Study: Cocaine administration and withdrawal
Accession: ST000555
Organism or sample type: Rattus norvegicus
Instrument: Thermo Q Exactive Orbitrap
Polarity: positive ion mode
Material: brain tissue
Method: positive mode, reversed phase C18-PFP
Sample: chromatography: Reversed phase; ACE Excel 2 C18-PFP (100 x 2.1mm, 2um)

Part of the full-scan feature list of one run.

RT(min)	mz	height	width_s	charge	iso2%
0.62	565.8	5.7e4	3	-	-
0.62	732.5	5.6e4	4	1	-
0.62	939.8	5.6e4	3	1	-
0.62	949.7	5.6e4	2	-	-
0.62	850.5	5.5e4	3	-	-
0.62	578.2	5.5e4	3	-	-
0.62	607.9	5.4e4	3	-	-
0.62	677.6	5.3e4	2	-	-
0.62	925.4	5.3e4	3	-	-
0.62	824.4	5.2e4	2	-	-
0.62	656.8	5.1e4	3	-	-
0.62	516.4	5.1e4	3	-	-
0.62	635.8	5.1e4	2	-	-
0.62	799.4	5.0e4	3	1	-
0.62	583.6	5.0e4	3	-	-
0.62	612.8	5.0e4	4	-	-
0.62	878.9	5.0e4	3	1	-
0.62	740.6	5.0e4	3	1	-
0.62	695.8	4.9e4	2	-	-
0.62	992.0	4.9e4	4	-	-
0.62	624.8	4.8e4	3	-	-
0.62	613.9	4.8e4	4	-	-
0.62	898.4	4.8e4	3	1	-
0.62	844.3	4.8e4	3	1	-
0.62	998.5	4.7e4	1	1	-
0.62	616.7	4.7e4	2	-	-
0.62	876.4	4.6e4	4	-	-
0.62	568.6	4.6e4	2	-	-
0.62	573.9	4.6e4	2	-	-
0.62	626.0	4.5e4	2	-	-
0.62	890.5	4.5e4	3	-	-
0.62	751.4	4.5e4	5	-	-
0.62	790.1	4.4e4	3	-	-
0.62	703.8	4.4e4	4	-	-
0.62	965.9	4.4e4	2	-	-
0.62	913.2	4.4e4	3	-	-
0.62	591.6	4.3e4	2	-	-
0.62	643.7	4.3e4	4	-	-
0.62	681.7	4.2e4	3	-	-
0.62	642.1	4.2e4	2	-	-
0.62	923.0	4.1e4	4	-	-
0.62	540.9	4.1e4	2	-	-
0.62	302.0	4.1e4	2	-	-
0.62	813.9	4.1e4	4	-	-
0.62	764.9	4.1e4	4	-	-
0.62	600.5	4.1e4	3	-	-
0.62	808.7	4.0e4	4	1	-
0.62	851.8	4.0e4	4	-	-
0.62	739.6	4.0e4	5	-	-
0.62	837.6	4.0e4	2	-	-
0.62	979.9	4.0e4	3	-	-
0.62	678.8	3.9e4	4	-	-
0.62	815.6	3.9e4	4	-	-
0.62	532.8	3.9e4	2	-	-
0.62	606.8	3.9e4	4	-	-
0.62	679.8	3.8e4	2	-	-
0.62	786.5	3.7e4	2	-	-
0.62	666.9	3.7e4	3	-	-
0.62	963.9	3.7e4	4	-	-
0.62	672.8	3.5e4	6	-	-
0.62	611.7	3.5e4	5	-	-
0.62	818.9	3.5e4	5	-	-
0.62	617.3	3.5e4	5	-	-
0.62	756.5	3.5e4	3	-	-
0.62	653.8	3.5e4	3	-	-
0.62	857.1	3.4e4	3	-	-
0.62	500.7	3.4e4	3	-	-
0.62	839.7	3.4e4	3	-	-
0.62	671.9	3.4e4	4	-	-
0.62	842.7	3.4e4	3	-	-
0.62	629.2	3.3e4	3	-	-
0.62	720.7	3.3e4	3	-	-
0.62	521.7	3.3e4	3	-	-
0.62	484.2	3.2e4	3	-	-
0.62	443.9	3.2e4	2	-	-
0.62	896.8	3.2e4	3	-	-
0.62	502.6	3.0e4	3	-	-
0.62	554.0	2.9e4	6	-	-
0.62	650.0	2.8e4	2	-	-
0.62	542.8	2.8e4	5	-	-
0.62	665.9	2.8e4	3	-	-
0.62	582.6	2.7e4	4	-	-
0.62	455.9	2.6e4	3	-	-
0.62	661.3	2.6e4	5	-	-
0.62	737.8	2.6e4	4	-	-
0.63	777.9	8.7e4	3	1	-
0.63	758.7	8.6e4	2	1	-
0.63	802.7	8.1e4	2	-	-
0.63	918.9	7.9e4	2	1	-
0.63	993.8	7.7e4	2	1	-
0.63	887.7	7.4e4	3	1	-
0.63	985.6	7.0e4	2	1	-
0.63	908.8	6.6e4	3	1	-
0.63	893.3	6.5e4	2	-	-
0.63	944.5	6.5e4	2	-	-
0.63	316.0	6.5e4	3	-	-
0.63	864.1	6.5e4	3	1	-
0.63	901.5	6.5e4	3	-	-
0.63	755.9	6.2e4	2	-	-
0.63	227.2	6.1e4	3	-	-
0.63	713.8	6.0e4	3	-	-
0.63	768.2	5.9e4	2	1	-
0.63	729.9	5.8e4	3	-	-
0.63	840.7	5.7e4	2	-	-
0.63	846.2	5.6e4	4	-	-
0.63	794.7	5.5e4	2	-	-
0.63	805.3	5.4e4	2	-	-
0.63	823.0	5.4e4	4	1	-
0.63	869.2	5.2e4	2	-	-
0.63	874.1	5.1e4	3	-	-
0.63	638.8	5.1e4	3	-	-
0.63	507.7	5.0e4	4	-	-
0.63	785.0	4.9e4	3	-	-
0.63	956.4	4.6e4	3	-	-
0.63	706.5	4.5e4	5	-	-
0.63	984.2	4.5e4	3	-	-
0.63	742.8	4.4e4	3	-	-
0.63	820.4	4.4e4	3	-	-
0.63	112.2	4.4e4	2	-	-
0.63	959.3	4.3e4	3	-	-
0.63	920.4	4.3e4	3	-	-
0.63	912.8	4.3e4	3	1	-
0.63	676.8	4.2e4	3	-	-
0.63	996.3	4.2e4	3	-	-
0.63	849.6	4.1e4	3	-	-
0.63	722.7	4.0e4	4	-	-
0.63	650.7	3.8e4	6	-	-
0.63	964.7	3.8e4	4	-	-
0.63	601.3	3.8e4	3	-	-
0.63	958.6	3.7e4	4	-	-
0.63	990.3	3.7e4	4	-	-
0.63	828.4	3.7e4	6	-	-
0.63	832.8	3.7e4	3	-	-
0.63	747.9	3.7e4	3	-	-
0.63	761.0	3.7e4	3	-	-
0.63	716.0	3.7e4	5	-	-
0.63	734.6	3.7e4	4	-	-
0.63	835.9	3.6e4	4	1	-
0.63	667.7	3.6e4	4	1	-
0.63	644.7	3.6e4	5	-	-
0.63	574.7	3.5e4	5	-	-
0.63	848.8	3.5e4	3	-	-
0.63	883.7	3.5e4	3	-	-
0.63	486.9	3.3e4	3	-	-
0.63	881.4	3.2e4	6	-	-
0.63	693.9	3.2e4	3	-	-
0.63	791.9	3.0e4	4	-	-
0.63	550.1	2.8e4	3	-	-
0.63	744.1	2.7e4	5	-	-
0.63	792.4	2.6e4	3	-	-
0.63	645.6	2.6e4	3	-	-
0.64	238.2	8.7e4	1	-	-
0.64	337.3	8.6e4	1	-	-
0.64	94.1	7.3e4	1	-	-
0.64	900.5	7.0e4	2	-	-
0.64	231.0	6.7e4	1	-	-
0.64	971.5	6.4e4	3	-	-
0.64	968.3	6.2e4	3	1	-
0.64	954.0	6.2e4	2	1	-
0.64	696.8	6.1e4	2	-	-
0.64	821.7	5.9e4	2	-	-
0.64	699.5	5.6e4	2	-	-
0.64	622.8	5.6e4	3	1	-
0.64	885.6	5.6e4	3	-	-
0.64	283.0	5.5e4	2	-	-
0.64	692.0	5.4e4	2	-	-
0.64	948.4	5.4e4	2	-	-
0.64	916.9	5.3e4	4	-	-
0.64	961.0	5.2e4	2	1	-
0.64	909.4	5.2e4	4	-	-
0.64	648.6	5.1e4	5	-	-
0.64	720.2	5.0e4	1	-	-
0.64	725.3	5.0e4	4	-	-
0.64	851.3	4.9e4	4	-	-
0.64	928.3	4.8e4	4	-	-
0.64	907.9	4.8e4	3	-	-
0.64	945.2	4.7e4	4	-	-
0.64	831.2	4.7e4	3	-	-
0.64	932.4	4.6e4	2	-	-
0.64	738.4	4.6e4	3	-	-
0.64	922.4	4.6e4	2	1	-
0.64	773.4	4.4e4	3	-	-
0.64	970.7	4.4e4	3	-	-
0.64	620.8	4.3e4	3	-	-
0.64	491.7	4.3e4	2	-	-
0.64	615.8	4.3e4	3	-	-
0.64	927.1	4.2e4	2	-	-
0.64	884.5	4.2e4	4	-	-
0.64	924.6	4.2e4	3	-	-
0.64	895.4	4.0e4	4	-	-
0.64	975.5	4.0e4	2	-	-
0.64	952.8	3.9e4	3	-	-
0.64	780.3	3.9e4	4	-	-
0.64	274.0	3.9e4	1	-	-
0.64	872.9	3.8e4	3	-	-
0.64	497.9	3.7e4	5	-	-
0.64	590.8	3.7e4	3	-	-
0.64	532.6	3.5e4	3	-	-
0.64	966.3	3.5e4	4	-	-
0.64	571.2	3.4e4	4	-	-
0.64	807.5	3.3e4	3	-	-
0.64	487.8	3.3e4	5	-	-
0.64	981.4	3.1e4	3	-	-
0.64	556.0	3.1e4	4	-	-
0.64	640.9	3.0e4	3	-	-
0.64	761.9	2.9e4	1	-	-
0.64	772.1	2.8e4	5	-	-
0.64	271.7	9.5e4	1	-	-
0.64	201.1	8.6e4	2	-	-
0.64	523.6	7.4e4	1	1	-
0.64	267.0	7.0e4	2	-	-
0.64	449.8	6.1e4	2	-	-
0.64	341.0	5.8e4	1	-	-
0.64	680.8	5.2e4	5	-	-
0.64	907.0	4.9e4	1	-	-
0.64	973.4	4.9e4	4	-	-
0.64	669.8	4.5e4	4	-	-
0.64	970.2	4.2e4	5	-	-
0.64	811.8	4.0e4	5	-	-
0.64	941.6	4.0e4	3	-	-
0.64	433.8	3.9e4	2	-	-
0.64	540.0	3.8e4	3	-	-
0.64	552.8	3.8e4	5	-	-
0.64	108.2	3.5e4	1	-	-
0.64	916.1	3.4e4	5	-	-
0.64	431.0	3.3e4	2	-	-
0.65	329.0	1.1e5	3	-	-
0.65	362.0	7.2e4	2	-	-
0.65	996.8	5.6e4	4	-	-
0.65	573.0	4.6e4	3	-	-
0.65	244.9	3.9e4	2	-	-
0.65	613.2	3.3e4	2	-	-
0.65	674.6	3.3e4	3	-	-
0.65	957.9	3.3e4	2	-	-
0.65	770.8	3.0e4	2	-	-
0.65	834.9	2.7e4	1	-	-
0.65	130.2	8.0e4	2	-	-
0.65	270.0	7.5e4	2	-	-
0.65	276.3	4.2e4	5	-	-
0.65	288.9	2.8e4	3	-	-
0.66	333.3	1.0e5	3	-	-
0.66	272.9	6.3e4	2	-	-
0.66	362.9	5.7e4	2	1	-
0.66	313.0	4.9e4	3	-	-
0.67	305.9	4.8e4	4	-	-
0.67	291.1	2.6e4	4	-	-
0.67	265.1	9.4e4	1	-	-
0.68	332.0	1.1e5	3	-	-
0.68	247.2	5.2e4	4	-	-
0.68	174.2	5.2e4	3	-	-
0.68	327.0	5.1e4	3	-	-
0.68	373.1	3.3e4	2	-	-
0.68	472.8	1.1e5	2	1	-
0.68	356.0	8.7e4	2	-	-
0.68	202.0	7.0e4	4	-	-
0.68	187.2	6.8e4	2	-	-
0.68	378.2	6.4e4	3	-	-
0.68	252.2	6.0e4	4	1	-
0.68	373.9	5.4e4	3	-	-
0.68	152.2	4.4e4	4	-	-
0.68	218.2	4.4e4	2	-	-
0.68	343.9	4.0e4	2	-	-
0.68	464.5	3.9e4	2	-	-
0.68	338.1	3.3e4	3	-	-
0.69	260.1	1.1e5	4	-	-
0.69	352.9	8.9e4	2	1	-
0.69	194.9	6.1e4	5	-	-
0.69	472.0	5.8e4	2	-	-
0.69	458.6	4.5e4	2	-	-
0.69	268.1	4.3e4	2	-	-
0.69	294.9	4.1e4	2	-	-
0.69	319.9	3.9e4	2	-	-
0.69	464.8	3.7e4	2	-	-
0.69	345.9	3.5e4	2	-	-
0.69	383.1	3.0e4	2	-	-
0.69	245.8	3.0e4	3	-	-
0.69	233.1	3.0e4	3	-	-
0.69	348.1	2.9e4	3	-	-
0.69	226.1	2.7e4	4	-	-
0.70	159.1	7.9e4	3	1	-
0.70	197.0	6.9e4	3	-	-
0.70	383.8	6.8e4	2	1	-
0.70	261.1	6.6e4	3	-	-
0.70	361.0	5.3e4	6	-	-
0.70	376.7	4.8e4	2	-	-
0.70	345.2	4.6e4	2	-	-
0.70	123.2	3.2e4	3	-	-
0.70	214.1	3.0e4	3	-	-
0.71	538.5	1.0e5	2	1	-
0.71	304.3	9.6e4	2	1	-
0.71	522.8	9.3e4	2	1	-
0.71	282.2	9.0e4	2	-	-
0.71	528.8	6.8e4	2	-	-
0.71	282.9	6.3e4	3	-	-
0.71	129.2	5.5e4	2	-	-
0.71	627.7	5.3e4	2	-	-
0.71	262.1	4.8e4	2	-	-
0.71	774.6	4.0e4	2	-	-
0.71	139.3	3.5e4	5	-	-
0.71	221.2	2.9e4	2	-	-
0.71	179.2	2.8e4	4	-	-
0.71	422.9	2.8e4	2	-	-
0.71	511.9	2.7e4	2	-	-
0.71	741.6	2.6e4	2	-	-
0.71	131.1	1.0e5	3	-	-
0.71	103.3	6.2e4	4	-	-
0.71	700.1	4.3e4	2	-	-
0.71	455.0	3.9e4	3	1	-
0.71	880.0	3.5e4	1	-	-
0.71	601.8	2.7e4	2	-	-
0.72	782.0	1.1e5	2	-	-
0.72	196.0	7.0e4	2	-	-
0.72	446.0	5.8e4	2	-	-
0.72	880.5	5.7e4	2	-	-
0.72	612.6	3.3e4	2	1	-
0.72	676.4	3.2e4	3	1	-
0.72	403.0	2.9e4	3	-	-
0.72	954.4	2.6e4	2	1	-
0.73	666.7	5.5e4	2	-	-
0.73	698.9	5.4e4	3	-	-
0.73	328.1	4.5e4	3	-	-
0.73	787.6	3.6e4	3	-	-
0.73	698.1	3.2e4	2	-	-
0.73	337.0	7.3e4	3	-	-
0.73	799.5	5.5e4	2	1	21
0.73	503.7	4.9e4	3	-	-
0.73	715.9	3.3e4	2	1	-
0.74	230.3	8.7e4	3	-	-
0.74	303.0	2.8e4	4	-	-
0.75	207.2	9.9e4	2	-	-
0.75	288.0	7.2e4	2	-	-
0.75	239.2	4.9e4	3	-	-
0.75	416.9	3.1e4	3	-	-
0.75	289.0	3.0e4	2	-	-
0.75	944.2	3.0e4	2	-	-
0.75	283.8	3.6e4	6	-	-
0.75	237.2	2.7e4	3	-	-
0.76	161.1	6.7e4	3	-	-
0.76	238.1	6.1e4	8	-	-
0.76	846.8	4.7e4	2	1	-
0.76	342.3	4.0e4	2	-	-
0.76	863.9	3.6e4	3	-	-
0.76	944.8	3.5e4	4	1	-
0.76	620.0	2.9e4	2	-	-
0.76	295.8	2.6e4	3	-	-
0.77	190.1	1.1e5	2	-	-
0.77	676.9	4.9e4	5	1	-
0.77	302.0	7.5e4	3	-	-
0.77	235.2	6.0e4	2	-	-
0.77	266.1	5.3e4	2	-	-
0.77	276.2	2.9e4	6	-	-
0.78	426.9	8.9e4	3	1	-
0.78	109.6	7.9e4	3	-	-
0.78	369.9	5.8e4	2	-	-
0.78	596.8	4.6e4	2	1	-
0.78	155.1	4.4e4	12	-	-
0.78	605.9	3.4e4	3	-	-
0.78	555.7	2.6e4	3	-	-
0.79	525.1	6.6e4	3	-	-
0.80	758.0	8.5e4	2	-	-
0.80	856.5	7.4e4	3	1	15
0.80	775.6	1.0e5	3	1	13
0.80	428.8	9.0e4	2	1	-
0.80	775.1	4.1e4	3	-	-
0.81	679.0	4.4e4	2	1	-
0.82	203.1	1.0e5	2	-	-
0.82	325.1	5.5e4	2	-	-
0.82	990.7	3.3e4	2	1	-
0.82	124.3	8.5e4	16	-	-
0.82	486.0	7.8e4	3	-	-
0.82	503.8	6.2e4	3	-	-
0.82	577.3	3.4e4	3	1	19
0.82	342.8	3.1e4	3	-	-
0.83	306.1	5.0e4	2	1	-
0.83	360.1	4.3e4	3	1	-
0.84	166.2	3.5e4	11	-	-
0.84	123.1	6.7e4	3	-	-
0.84	189.2	3.9e4	2	-	-
0.84	212.2	3.6e4	3	-	-
0.86	295.1	7.1e4	3	1	-
0.87	198.1	1.0e5	3	-	-
0.87	196.0	2.6e4	8	-	-
0.87	130.2	6.6e4	2	-	-
0.87	351.2	4.5e4	2	1	-
0.87	134.2	3.5e4	4	-	-
0.87	251.1	3.2e4	3	-	-
0.87	321.9	3.1e4	2	1	-
0.87	413.7	2.6e4	3	1	-
0.88	129.2	9.0e4	2	-	-
0.88	248.1	2.6e4	4	-	-
0.89	683.3	1.2e5	2	-	-
0.89	764.7	1.1e5	2	1	11
0.89	665.9	6.0e4	3	-	-
0.89	648.8	4.8e4	3	1	-
0.89	853.5	3.1e4	2	1	-
0.89	267.1	6.8e4	2	1	-
0.89	213.2	2.7e4	2	-	-
0.90	143.2	5.3e4	3	-	-
0.91	249.1	7.1e4	3	1	-
0.92	212.2	4.9e4	3	-	-
